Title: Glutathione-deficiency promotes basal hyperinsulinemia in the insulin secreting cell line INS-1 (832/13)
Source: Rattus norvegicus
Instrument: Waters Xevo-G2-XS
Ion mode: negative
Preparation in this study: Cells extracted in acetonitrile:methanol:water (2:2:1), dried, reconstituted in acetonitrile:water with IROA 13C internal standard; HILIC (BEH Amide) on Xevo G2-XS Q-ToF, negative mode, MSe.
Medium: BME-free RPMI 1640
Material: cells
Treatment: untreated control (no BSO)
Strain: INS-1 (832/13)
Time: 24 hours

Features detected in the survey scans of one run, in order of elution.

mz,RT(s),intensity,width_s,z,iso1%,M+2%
232.925,339,1.1e4,8,-,-,-
172.957,339,2.6e4,7,-,-,-
154.946,339,1.5e4,7,-,-,-
443.186,339,6.0e3,3,-,-,-
518.101,340,1.9e4,4,1,21,13
239.087,340,1.2e4,11,-,-,-
237.248,340,6.7e3,5,-,-,-
198.089,340,8.9e3,3,-,-,-
301.074,340,6.9e3,3,-,-,-
217.100,340,1.2e4,2,-,-,-
419.182,341,2.5e4,3,1,17,5
302.056,341,2.9e4,2,1,10,6
256.129,341,1.9e4,5,-,-,-
157.097,341,6.3e3,5,-,-,-
418.186,341,6.1e3,3,-,-,-
232.922,342,9.0e3,3,-,-,-
242.079,342,5.3e4,3,1,7,-
387.108,342,2.8e4,3,1,15,8
196.993,342,8.7e3,4,-,-,-
307.115,342,6.5e3,3,-,-,-
343.080,343,4.8e4,3,-,-,-
447.208,343,1.2e4,3,1,17,-
248.970,343,9.3e3,7,-,-,-
431.125,343,1.3e4,2,-,-,-
255.232,343,6.5e3,34,-,-,-
371.036,344,2.4e4,2,1,11,-
427.100,344,1.3e4,6,1,16,9
433.055,344,9.3e3,2,1,14,-
460.167,344,8.8e3,2,1,21,-
546.141,344,2.1e4,2,1,19,12
187.999,344,1.1e4,4,1,8,-
291.117,344,9.8e3,4,-,-,-
344.018,344,9.1e3,2,-,-,-
196.028,344,7.8e3,4,-,-,-
617.091,345,7.9e3,3,1,24,-
573.126,345,6.8e4,2,1,17,10
475.067,345,5.2e4,3,1,14,10
308.043,345,5.2e4,3,1,9,5
904.159,345,5.1e4,2,1,26,17
166.251,345,4.2e4,3,-,-,-
595.356,345,2.9e4,2,-,-,-
287.372,345,2.5e4,2,-,-,-
79.956,345,2.4e4,3,-,-,-
136.006,345,1.9e4,3,1,5,-
354.047,345,1.8e4,3,-,-,-
252.055,345,1.2e4,2,-,-,-
355.024,345,1.1e4,3,-,-,-
328.069,345,9.7e3,1,-,-,-
268.051,345,9.6e3,3,-,-,-
216.052,345,8.1e3,5,-,-,-
611.083,345,7.2e3,3,1,24,21
306.078,345,6.1e3,5,-,-,-
80.964,345,8.2e3,3,-,-,-
341.108,346,4.1e4,4,1,15,-
502.113,346,2.2e4,2,1,17,20
404.104,346,1.3e4,3,1,19,-
579.205,346,1.2e4,3,1,27,12
473.087,346,1.1e4,2,1,22,-
401.130,346,6.1e3,4,1,19,-
535.180,347,2.5e4,2,1,18,9
506.154,347,1.8e4,2,1,24,-
346.162,347,1.8e4,3,1,19,-
579.211,347,1.3e4,3,1,26,11
248.973,347,9.1e3,3,-,-,-
270.221,347,7.1e3,3,-,-,-
194.066,347,7.0e3,3,-,-,-
562.135,347,1.8e4,2,1,18,13
521.100,347,1.2e4,9,1,20,14
253.087,347,8.4e4,2,1,9,4
209.060,347,3.1e4,2,-,-,-
377.083,347,2.2e4,3,-,-,-
164.037,347,1.7e4,3,-,-,-
102.055,347,1.3e4,3,-,-,-
469.145,347,7.4e3,3,1,31,-
379.083,347,7.3e3,5,-,-,-
278.042,347,6.5e3,2,-,-,-
529.164,347,6.1e3,2,-,-,-
335.088,347,6.0e3,2,1,22,-
338.065,348,6.7e3,2,-,-,-
290.088,348,4.1e4,3,-,-,-
172.957,348,1.9e4,3,-,-,-
154.946,348,1.2e4,3,-,-,-
322.069,348,8.3e3,3,-,-,-
165.019,348,7.4e3,1,-,-,-
196.994,348,7.1e3,3,-,-,-
280.105,348,6.1e3,2,-,-,-
551.275,348,5.8e3,3,-,-,-
355.119,348,1.6e4,3,-,-,-
94.979,348,8.9e3,27,-,-,-
487.177,348,3.5e4,2,1,16,5
332.089,348,3.4e4,1,-,-,-
454.110,348,3.4e4,2,1,13,7
361.116,348,2.3e4,2,1,15,-
201.097,348,1.3e4,3,-,-,-
528.202,348,9.3e3,3,-,-,-
363.104,348,7.9e3,2,1,17,-
369.149,349,1.1e4,3,-,-,-
230.037,349,6.0e4,10,1,6,-
370.158,349,6.3e3,9,-,-,-
405.141,349,5.6e4,8,-,-,-
460.189,349,6.2e3,9,-,-,-
508.195,349,5.9e3,9,-,-,-
227.066,350,6.0e4,5,-,-,-
292.059,350,1.7e4,4,1,12,7
395.116,350,1.4e4,5,-,-,-
162.028,350,8.9e3,14,-,-,-
145.286,350,8.6e4,3,-,-,-
481.166,350,7.9e4,4,1,15,3
649.216,350,1.7e4,3,1,24,6
329.086,350,1.4e4,5,-,-,-
359.124,350,1.2e4,3,1,22,-
280.101,350,6.8e3,6,-,-,-
296.087,350,6.7e3,8,-,-,-
333.089,350,6.1e3,3,-,-,-
145.859,351,4.3e4,3,-,-,-
314.289,351,3.7e4,5,-,-,-
145.397,351,1.6e4,2,-,-,-
817.269,351,1.4e4,4,1,29,8
221.092,351,1.4e4,2,-,-,-
101.071,351,1.3e4,3,-,-,-
127.310,351,1.3e4,2,-,-,-
307.114,351,1.1e4,3,-,-,-
118.041,351,9.0e3,6,-,-,-
270.221,351,8.8e3,2,-,-,-
985.321,351,8.6e3,3,-,-,-
125.034,351,7.8e3,4,-,-,-
433.133,351,6.1e3,2,1,38,11
266.084,351,4.6e4,2,1,13,-
288.087,351,2.9e4,2,-,-,-
84.044,351,6.5e3,3,-,-,-
406.144,352,7.6e3,9,-,-,-
1199.066,352,1.4e4,3,2,127,-
270.167,353,1.1e4,3,-,-,-
217.064,353,2.1e4,2,-,-,-
446.178,353,7.5e3,7,-,-,-
269.162,353,6.7e3,3,-,-,-
104.034,353,7.3e4,4,1,3,-
291.102,353,6.0e3,4,-,-,-
231.057,353,1.9e4,3,-,-,-
186.037,353,7.5e3,2,-,-,-
871.939,353,6.1e3,3,2,84,-
907.456,354,7.0e3,3,2,78,-
403.112,354,5.9e3,3,-,-,-
328.112,354,6.3e3,6,-,-,-
450.114,354,1.2e4,5,-,-,-
248.973,354,8.5e3,8,-,-,-
167.045,355,4.0e4,3,1,7,-
158.045,355,3.7e4,2,1,7,-
114.055,355,3.0e4,2,1,6,-
303.110,355,2.0e4,3,1,10,-
131.045,355,1.3e4,4,-,-,-
113.034,355,6.0e3,3,-,-,-
286.103,357,2.1e4,2,-,-,-
359.124,357,1.2e4,3,1,22,-
172.957,357,7.5e3,5,1,12,-
255.232,357,5.9e3,3,-,-,-
448.153,357,7.1e4,3,1,21,-
331.112,357,1.3e4,5,-,-,-
239.040,357,6.5e3,2,-,-,-
367.123,358,1.3e4,5,1,19,-
457.154,358,9.0e3,4,1,25,-
238.091,358,8.6e3,3,-,-,-
403.132,358,3.2e4,3,1,18,-
334.113,358,3.1e4,4,1,16,-
343.117,358,9.3e3,4,-,-,-
300.070,358,7.0e3,3,-,-,-
378.150,358,6.1e3,2,-,-,-
101.024,358,1.8e4,3,1,6,-
275.049,358,1.0e4,3,-,-,-
493.164,358,6.7e3,3,-,-,-
308.098,359,8.3e4,3,1,13,3
365.081,359,1.4e4,2,-,-,-
232.082,359,1.4e4,5,-,-,-
583.198,359,1.3e4,3,1,25,-
251.042,359,8.6e3,2,-,-,-
220.082,359,6.2e3,5,-,-,-
293.087,359,5.9e3,5,-,-,-
540.184,359,5.9e3,3,1,24,-
118.049,359,7.6e4,5,1,4,2
281.106,359,3.4e4,3,-,-,-
469.155,359,2.4e4,2,1,22,-
166.062,359,2.1e4,3,-,-,-
379.124,359,2.1e4,3,1,19,-
248.066,359,1.9e4,3,-,-,-
228.063,359,1.8e4,3,1,9,-
355.113,359,1.7e4,2,1,19,-
107.048,359,1.7e4,3,1,7,-
214.071,359,1.5e4,53,1,14,-
188.044,359,1.1e4,3,-,-,-
286.058,359,8.9e3,2,-,-,-
280.276,359,8.6e3,2,-,-,-
248.063,359,1.7e4,2,-,-,-
445.601,359,1.4e4,3,1,14,-
547.784,359,9.3e3,4,-,-,-
282.065,359,3.3e4,8,1,10,7
171.040,359,2.6e4,2,-,-,-
377.059,360,1.6e4,5,-,-,-
144.030,360,7.3e3,3,-,-,-
288.091,360,6.3e3,2,-,-,-
100.039,360,5.7e3,3,-,-,-
433.193,360,1.8e4,3,1,19,-
548.283,360,6.3e3,4,2,35,-
322.113,360,3.9e4,2,1,13,-
305.099,360,1.4e4,12,-,-,-
161.045,360,1.0e4,3,-,-,-
299.098,361,2.1e4,3,1,15,-
539.167,361,2.0e4,3,1,19,10
402.162,361,8.3e4,3,1,13,-
383.115,361,2.5e4,3,-,-,-
286.103,361,1.3e4,2,-,-,-
937.373,361,1.2e4,3,1,34,10
411.165,361,7.8e3,3,1,19,-
388.148,361,6.2e3,3,-,-,-
242.366,361,6.8e4,2,-,-,-
197.021,361,6.7e4,3,1,5,-
226.048,361,4.5e4,3,-,-,-
231.060,361,2.9e4,2,-,-,-
185.021,361,1.5e4,3,-,-,-
494.192,361,1.3e4,3,1,20,11
245.079,361,1.1e4,2,-,-,-
499.182,361,1.1e4,3,1,19,-
410.097,361,8.6e3,3,-,-,-
375.153,361,7.0e3,3,-,-,-
1194.476,361,6.4e3,3,1,54,20
258.069,361,6.0e3,2,-,-,-
442.125,362,5.5e4,2,1,11,-
78.957,362,5.4e4,3,-,-,-
152.994,362,4.3e4,3,-,-,-
316.440,362,4.3e4,3,-,-,-
830.325,362,2.8e4,2,1,31,9
168.042,362,1.9e4,3,1,6,-
398.120,362,1.6e4,3,1,16,7
707.193,362,1.5e4,3,1,22,8
243.237,362,1.4e4,2,-,-,-
956.333,362,1.3e4,2,1,34,11
964.301,362,8.7e3,3,1,28,12
253.009,362,7.6e3,6,-,-,-
1087.429,362,7.3e3,2,1,40,-
942.318,362,7.0e3,2,1,32,-
407.129,362,2.8e4,4,-,-,-
816.307,362,1.0e4,3,1,27,-
417.164,362,8.0e3,3,-,-,-
1051.417,362,7.2e3,2,1,38,-
537.207,363,4.9e4,2,1,17,-
227.115,363,6.7e3,2,-,-,-
236.076,363,7.0e4,4,-,-,-
280.410,363,4.1e4,3,-,-,-
116.034,363,1.6e4,4,1,6,-
218.067,363,1.5e4,4,1,11,-
160.290,363,7.9e3,2,-,-,-
195.050,363,6.8e4,4,1,6,-
187.109,363,5.8e3,4,-,-,-
583.199,364,9.1e4,3,1,14,4
463.155,364,8.3e4,3,1,15,3
448.153,364,5.7e4,4,-,-,-
328.114,364,3.2e4,4,1,12,-
362.106,364,2.2e4,4,1,20,-
344.112,364,1.5e4,3,1,20,-
373.122,364,2.9e4,3,-,-,-
584.198,364,1.6e4,4,1,23,-
493.164,364,1.5e4,4,-,-,-
301.100,364,9.1e3,4,-,-,-
421.144,364,6.5e3,4,1,25,-
434.138,364,6.2e3,5,1,18,-
457.154,365,1.5e4,5,1,23,-
337.114,365,9.2e3,5,-,-,-
469.155,365,6.8e3,8,-,-,-
462.170,365,7.4e3,3,-,-,-
540.184,365,6.7e3,7,-,-,-
476.184,366,4.8e4,4,1,18,4
356.144,366,3.0e4,3,1,14,-
399.144,366,2.1e4,3,-,-,-
245.111,366,1.1e4,5,-,-,-
446.193,366,6.2e3,11,-,-,-
341.144,366,1.7e4,4,-,-,-
245.115,366,1.1e4,5,-,-,-
386.155,366,8.7e3,4,1,21,-
335.147,366,8.4e3,4,-,-,-
173.093,366,7.3e4,4,1,7,-
396.116,366,2.4e4,3,1,18,-
369.174,366,1.9e4,2,1,19,-
365.080,366,1.4e4,6,1,16,-
1180.971,366,1.3e4,3,2,116,-
350.143,366,8.8e3,3,-,-,-
419.182,366,4.9e4,3,1,16,-
418.186,366,1.2e4,3,-,-,-
408.162,366,1.0e4,3,1,20,-
258.069,366,9.4e3,5,-,-,-
248.970,366,9.2e3,12,-,-,-
608.790,367,1.1e4,3,2,66,-
272.089,367,1.9e4,2,1,12,-
331.072,367,5.5e4,3,1,13,-
353.052,367,8.2e3,3,1,17,-
94.979,368,1.1e4,19,-,-,-
248.973,368,9.4e3,5,-,-,-
196.994,368,8.3e3,5,-,-,-
359.126,368,6.2e3,5,-,-,-
270.063,369,7.1e4,3,1,9,-
255.146,369,1.0e4,2,-,-,-
307.113,369,9.1e3,4,-,-,-
374.085,369,7.5e3,6,1,19,-
182.022,369,1.5e4,4,1,6,-
286.058,369,6.5e3,8,-,-,-
282.065,369,5.8e3,2,-,-,-
239.078,369,6.4e4,3,1,8,-
161.045,369,2.5e4,3,-,-,-
367.104,369,1.7e4,2,-,-,-
506.136,369,7.4e3,3,-,-,-
221.010,369,7.3e3,2,-,-,-
333.062,369,6.7e3,4,-,-,-
479.116,369,6.7e3,3,-,-,-
225.061,370,9.4e3,3,-,-,-
658.196,370,4.7e4,2,1,22,6
382.098,370,1.5e4,1,-,-,-
427.108,370,1.3e4,1,-,-,-
391.099,370,1.1e4,1,-,-,-
397.097,370,6.7e3,2,-,-,-
299.025,371,3.2e4,2,-,-,-
517.139,371,2.7e4,2,1,16,-
597.189,371,1.0e4,3,1,26,13
615.187,371,8.6e3,2,1,22,-
556.165,371,1.2e4,5,-,-,-
555.179,371,7.8e3,5,-,-,-
648.219,371,6.4e3,4,-,-,-
657.212,371,6.0e3,4,-,-,-
786.974,371,6.6e3,5,3,127,-
214.317,372,6.7e4,2,-,-,-
1162.203,372,4.0e4,2,1,24,8
418.101,372,2.8e4,3,1,14,8
296.051,372,2.7e4,3,1,9,-
495.157,372,1.5e4,3,-,-,-
903.171,372,1.5e4,2,1,31,24
508.144,372,1.2e4,1,-,-,-
256.060,372,7.4e3,3,-,-,-
613.139,372,6.1e3,3,1,21,-
688.122,372,9.0e4,3,1,13,4
925.163,372,8.1e4,3,1,20,6
78.957,372,4.0e4,4,-,-,-
152.994,372,3.2e4,4,-,-,-
140.011,372,2.6e4,3,-,-,-
442.169,372,1.7e4,2,1,17,-
451.300,372,1.6e4,3,-,-,-
926.164,372,1.4e4,3,1,35,-
227.112,372,7.9e3,4,1,14,-
719.258,373,6.5e3,5,1,36,-
474.127,373,2.2e4,5,1,16,-
621.220,373,7.5e3,5,-,-,-
299.025,373,3.2e4,3,1,6,-
484.142,373,1.2e4,2,1,14,-
431.585,373,6.8e3,3,2,44,-
511.215,374,3.0e4,2,1,19,-
427.109,374,9.4e3,3,1,16,-
391.100,374,8.6e3,3,1,21,-
274.177,374,5.0e4,3,-,-,-
507.102,374,3.9e4,2,1,13,6
270.063,374,3.7e4,3,1,11,-
909.379,374,3.5e4,3,1,43,15
454.182,374,2.0e4,3,2,53,-
931.361,374,1.1e4,3,1,45,18
382.099,374,9.7e3,3,-,-,-
227.115,374,6.1e3,4,-,-,-
280.101,374,4.3e4,3,-,-,-
270.066,374,3.9e4,3,1,10,-
172.956,374,2.2e4,6,1,11,-
154.946,374,1.3e4,6,-,-,-
196.993,374,9.5e3,6,1,14,12
150.022,375,1.1e4,3,-,-,-
240.127,375,6.8e3,2,-,-,-
320.091,375,6.8e3,3,-,-,-
280.105,375,4.0e4,7,-,-,-
322.069,375,6.1e3,4,1,19,-
376.102,376,6.2e4,3,1,13,-
117.017,376,4.8e4,2,-,-,-
121.031,376,1.8e4,2,-,-,-
473.115,376,1.3e4,3,-,-,-
436.229,376,1.2e4,3,1,27,-
256.057,376,1.2e4,3,-,-,-
321.054,376,1.2e4,2,-,-,-
326.091,376,1.0e4,3,-,-,-
539.167,376,5.8e3,3,-,-,-
495.143,376,3.1e4,2,1,38,-
375.102,376,6.2e3,2,-,-,-
236.076,377,5.0e4,3,-,-,-
116.034,377,3.8e4,3,-,-,-
318.080,377,1.4e4,3,1,19,-
192.086,377,8.3e3,3,-,-,-
404.129,377,6.5e3,3,1,42,-
248.973,377,9.2e3,2,-,-,-
346.162,377,4.2e4,3,1,15,-
469.185,377,6.3e3,2,-,-,-
567.200,377,5.9e4,3,-,-,-
589.233,377,5.8e4,3,-,-,-
566.190,377,2.0e4,3,-,-,-
267.070,377,1.4e4,2,-,-,-
588.227,377,1.2e4,3,-,-,-
470.190,377,1.1e4,3,-,-,-
628.332,377,6.7e3,3,-,-,-
255.232,377,6.6e3,7,-,-,-
508.219,378,1.1e4,2,1,14,-
441.163,378,9.8e3,2,-,-,-
